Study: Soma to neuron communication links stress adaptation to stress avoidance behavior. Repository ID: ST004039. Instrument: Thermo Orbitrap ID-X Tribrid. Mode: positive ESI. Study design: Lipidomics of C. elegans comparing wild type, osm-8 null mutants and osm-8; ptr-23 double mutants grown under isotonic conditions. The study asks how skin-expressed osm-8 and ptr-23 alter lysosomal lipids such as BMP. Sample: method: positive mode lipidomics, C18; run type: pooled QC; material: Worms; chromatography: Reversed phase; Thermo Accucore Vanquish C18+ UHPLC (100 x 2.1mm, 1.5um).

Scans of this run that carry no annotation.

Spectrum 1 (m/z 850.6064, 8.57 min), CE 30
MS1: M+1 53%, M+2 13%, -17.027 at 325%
peak_mz = [184.073,355.068,792.550,359.028,299.063,285.013,841.656,89.116,335.905,359.400,429.082,125.000,247.996];
abundance = [100,14,6,4,3,3,2,2,2,2,2,2,2];

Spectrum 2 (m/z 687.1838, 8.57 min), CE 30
peak_mz = [356.069,545.456,355.070,223.063,84.081,299.061,657.273,399.029,281.052];
abundance = [100,95,86,72,61,56,39,38,37];

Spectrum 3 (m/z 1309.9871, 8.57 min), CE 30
peak_mz = [184.073,742.541,289.133,323.818];
abundance = [100,15,4,4];

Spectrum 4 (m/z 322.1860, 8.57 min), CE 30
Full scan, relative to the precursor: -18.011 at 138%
peak_mz = [50.633,99.621,69.313,83.773];
abundance = [100,93,92,83];

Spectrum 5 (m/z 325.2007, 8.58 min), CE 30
peak_mz = [71.095,203.816,299.373,264.245,237.847,189.919,116.940,85.025,142.860,128.058,252.117,109.917,123.080,166.016,92.974,63.017,70.026,91.956,109.856,60.082,219.890,138.966,67.054,162.837,231.241,83.899,155.165,170.114,68.910];
abundance = [100,98,96,95,93,93,89,88,88,87,87,87,86,85,85,84,82,82,81,79,78,78,77,76,76,73,73,72,71];

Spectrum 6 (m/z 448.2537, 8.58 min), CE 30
peak_mz = [88.112,100.714,80.895,55.561,336.844];
abundance = [100,53,49,45,40];

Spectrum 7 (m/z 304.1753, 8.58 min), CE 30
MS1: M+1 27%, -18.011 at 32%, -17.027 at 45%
peak_mz = [132.161,170.084,53.951,165.912,264.157];
abundance = [100,100,99,91,77];

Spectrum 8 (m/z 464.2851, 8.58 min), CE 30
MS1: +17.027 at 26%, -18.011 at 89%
peak_mz = [157.676,68.603,269.628,300.449,409.469,104.479,59.363];
abundance = [100,99,99,97,85,84,84];

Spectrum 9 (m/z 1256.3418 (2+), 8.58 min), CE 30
peak_mz = [184.074,901.992];
abundance = [100,46];

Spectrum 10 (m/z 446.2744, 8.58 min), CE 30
peak_mz = [88.112,261.515,79.783,154.688,56.963];
abundance = [100,75,64,60,60];

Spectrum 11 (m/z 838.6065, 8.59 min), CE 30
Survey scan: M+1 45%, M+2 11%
peak_mz = [184.073,780.560,185.078,602.277];
abundance = [100,3,3,2];

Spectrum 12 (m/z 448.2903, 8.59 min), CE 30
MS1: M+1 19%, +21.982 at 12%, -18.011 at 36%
peak_mz = [88.112,151.323,98.374,91.380,156.029];
abundance = [100,57,53,52,51];

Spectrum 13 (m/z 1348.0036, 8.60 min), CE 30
peak_mz = [184.073,185.077,529.476,193.219];
abundance = [100,11,10,8];

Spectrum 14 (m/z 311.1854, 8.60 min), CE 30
peak_mz = [203.684,75.973,51.726,156.712,78.044,291.496,52.954];
abundance = [100,94,94,93,84,82,80];

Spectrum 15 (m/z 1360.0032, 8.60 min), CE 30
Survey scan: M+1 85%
peak_mz = [184.073,185.076,1040.859,968.092,180.191,193.957];
abundance = [100,8,7,7,7,6];

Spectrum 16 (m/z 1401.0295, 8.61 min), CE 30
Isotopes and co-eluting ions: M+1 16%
peak_mz = [184.073,1227.373,467.374,165.082];
abundance = [100,32,31,29];

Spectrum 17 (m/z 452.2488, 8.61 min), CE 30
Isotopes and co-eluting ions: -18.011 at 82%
peak_mz = [207.900,53.487,60.063,335.590,67.838];
abundance = [100,85,84,81,79];

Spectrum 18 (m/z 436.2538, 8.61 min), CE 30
peak_mz = [149.023,56.035,273.840,90.064,59.005];
abundance = [100,38,31,31,28];

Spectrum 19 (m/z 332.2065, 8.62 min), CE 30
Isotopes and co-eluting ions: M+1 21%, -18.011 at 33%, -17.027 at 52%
peak_mz = [169.087,63.082,115.073,322.071,233.962];
abundance = [100,91,80,80,75];

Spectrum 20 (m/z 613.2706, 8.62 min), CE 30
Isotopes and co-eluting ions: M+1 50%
peak_mz = [216.250,367.783,347.666,394.307];
abundance = [100,90,85,80];

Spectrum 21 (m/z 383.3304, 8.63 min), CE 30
peak_mz = [383.332,50.321,51.927];
abundance = [100,19,18];

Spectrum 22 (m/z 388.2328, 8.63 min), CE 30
peak_mz = [88.112,301.628,55.831,68.446,53.573,79.676,90.605,72.534];
abundance = [100,41,39,38,37,35,35,31];

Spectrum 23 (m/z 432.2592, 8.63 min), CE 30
peak_mz = [88.112,109.225,211.453,348.266,186.958,68.146];
abundance = [100,50,43,41,41,39];

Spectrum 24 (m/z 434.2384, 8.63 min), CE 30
peak_mz = [88.112,58.700,101.047,174.464,56.054,203.334,113.595];
abundance = [100,76,64,64,61,59,59];

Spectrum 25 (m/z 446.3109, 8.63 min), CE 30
peak_mz = [88.112,56.326,120.869,86.085,52.442,63.610,50.277,64.481];
abundance = [100,52,52,51,51,47,44,44];

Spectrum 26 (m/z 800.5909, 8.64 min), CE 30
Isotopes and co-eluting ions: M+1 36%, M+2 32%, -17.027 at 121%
peak_mz = [184.073,742.537,717.636,351.339,315.902,167.153];
abundance = [100,4,3,3,3,3];

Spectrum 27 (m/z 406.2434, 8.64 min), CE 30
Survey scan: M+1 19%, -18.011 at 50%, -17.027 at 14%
peak_mz = [88.112,120.089,163.433,125.397,213.812];
abundance = [100,88,87,85,83];

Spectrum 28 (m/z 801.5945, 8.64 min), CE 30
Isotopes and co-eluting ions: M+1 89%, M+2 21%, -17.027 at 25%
peak_mz = [184.073,619.469,146.981,743.456,86.096,597.483,185.077,728.508,478.316,163.071,414.922];
abundance = [100,71,58,25,18,11,9,5,5,5,5];

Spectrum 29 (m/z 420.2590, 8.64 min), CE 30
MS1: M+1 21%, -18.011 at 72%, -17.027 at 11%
peak_mz = [105.940,145.289,101.513,195.277,231.520,63.040,130.834];
abundance = [100,97,94,92,88,83,82];

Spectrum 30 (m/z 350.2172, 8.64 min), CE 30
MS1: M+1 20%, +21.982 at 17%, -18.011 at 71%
peak_mz = [123.081,262.818,88.186,156.381,96.260,130.071,151.371];
abundance = [100,90,87,80,74,74,71];

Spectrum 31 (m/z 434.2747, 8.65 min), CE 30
peak_mz = [88.112,123.080,71.031,77.915,279.941,259.718,65.976,268.263];
abundance = [100,95,88,75,73,69,64,64];

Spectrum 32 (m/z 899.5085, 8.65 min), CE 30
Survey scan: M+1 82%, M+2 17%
peak_mz = [184.074,171.075,631.462,571.919,233.096];
abundance = [100,33,32,28,27];

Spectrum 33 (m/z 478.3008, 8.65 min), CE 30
peak_mz = [88.112,72.045,53.615];
abundance = [100,21,21];

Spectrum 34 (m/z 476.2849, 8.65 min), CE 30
peak_mz = [88.112,292.733,52.060,144.161];
abundance = [100,81,76,68];

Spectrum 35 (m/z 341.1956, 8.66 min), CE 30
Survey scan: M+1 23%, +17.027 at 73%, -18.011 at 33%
peak_mz = [286.712,149.629,72.585,74.416];
abundance = [100,96,89,86];

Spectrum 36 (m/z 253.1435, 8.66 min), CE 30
peak_mz = [158.032,123.081,104.994,194.790,105.085,59.056];
abundance = [100,91,89,79,76,72];

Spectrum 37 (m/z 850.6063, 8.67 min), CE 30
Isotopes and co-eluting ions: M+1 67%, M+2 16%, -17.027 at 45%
peak_mz = [184.073,792.554,542.083,196.945,202.042,686.510];
abundance = [100,4,3,2,2,2];

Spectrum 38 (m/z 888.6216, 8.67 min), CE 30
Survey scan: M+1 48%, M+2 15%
peak_mz = [184.073,119.085,429.249,120.089,428.252,101.081,104.879,283.344,311.187,225.967];
abundance = [100,43,24,8,8,7,6,6,6,5];

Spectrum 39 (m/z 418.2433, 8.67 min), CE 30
peak_mz = [88.112,292.610,109.370,400.768,80.867,104.853];
abundance = [100,69,68,67,61,60];

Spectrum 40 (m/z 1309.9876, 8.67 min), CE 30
peak_mz = [184.073,994.909,448.883];
abundance = [100,54,48];
